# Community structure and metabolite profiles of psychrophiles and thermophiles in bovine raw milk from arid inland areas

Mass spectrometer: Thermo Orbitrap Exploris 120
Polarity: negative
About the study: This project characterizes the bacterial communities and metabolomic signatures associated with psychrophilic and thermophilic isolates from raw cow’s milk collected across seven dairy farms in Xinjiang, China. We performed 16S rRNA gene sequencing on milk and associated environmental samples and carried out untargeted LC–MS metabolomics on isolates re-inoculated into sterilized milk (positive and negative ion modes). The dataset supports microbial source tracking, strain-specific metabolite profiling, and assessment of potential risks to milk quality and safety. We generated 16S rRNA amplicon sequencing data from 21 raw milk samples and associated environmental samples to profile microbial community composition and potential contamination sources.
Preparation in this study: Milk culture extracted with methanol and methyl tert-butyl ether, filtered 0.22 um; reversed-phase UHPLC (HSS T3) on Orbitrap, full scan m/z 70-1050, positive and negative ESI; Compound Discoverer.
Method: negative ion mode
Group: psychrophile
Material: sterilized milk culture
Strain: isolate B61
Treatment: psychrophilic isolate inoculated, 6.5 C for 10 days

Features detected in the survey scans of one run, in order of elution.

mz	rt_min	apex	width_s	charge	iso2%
708.151	6.47	5.8e4	5	-	-
911.121	6.47	5.2e4	6	-	-
563.067	6.47	5.1e4	18	-	-
899.555	6.48	1.1e5	3	-	-
125.929	6.48	5.6e4	10	-	-
812.340	6.48	5.2e4	4	-	-
901.552	6.48	5.1e4	1	-	-
519.260	6.48	4.7e4	4	-	-
806.162	6.48	1.7e5	4	-	-
861.103	6.48	9.0e4	3	-	-
779.143	6.48	7.3e4	4	-	-
355.228	6.48	7.2e4	3	-	-
138.020	6.48	5.8e4	5	-	-
904.211	6.48	5.4e4	2	-	-
171.103	6.48	5.3e4	18	-	-
920.199	6.48	5.2e4	4	-	-
640.203	6.48	5.2e4	3	-	-
612.117	6.48	5.0e4	6	-	-
850.602	6.48	4.6e4	2	-	-
776.548	6.48	4.3e4	3	-	-
339.200	6.48	4.1e4	2	-	-
857.620	6.48	3.8e4	4	-	-
475.345	6.49	8.9e4	3	-	-
366.244	6.49	6.9e4	1	-	-
842.591	6.49	5.6e4	4	-	-
974.134	6.49	1.4e5	5	-	-
107.248	6.49	1.4e5	7	-	-
702.510	6.49	5.7e4	2	-	-
473.243	6.49	4.9e4	25	-	-
847.583	6.49	4.2e4	3	-	-
719.244	6.49	3.5e4	2	-	-
713.159	6.50	8.4e4	3	-	-
453.290	6.50	2.0e5	2	-	-
893.171	6.50	1.1e5	6	-	-
674.112	6.50	8.7e4	28	-	-
262.182	6.50	6.6e4	2	-	-
969.204	6.50	6.6e4	3	-	-
698.632	6.50	4.7e4	2	-	-
161.914	6.51	1.3e5	55	-	-
100.246	6.51	8.2e4	5	-	-
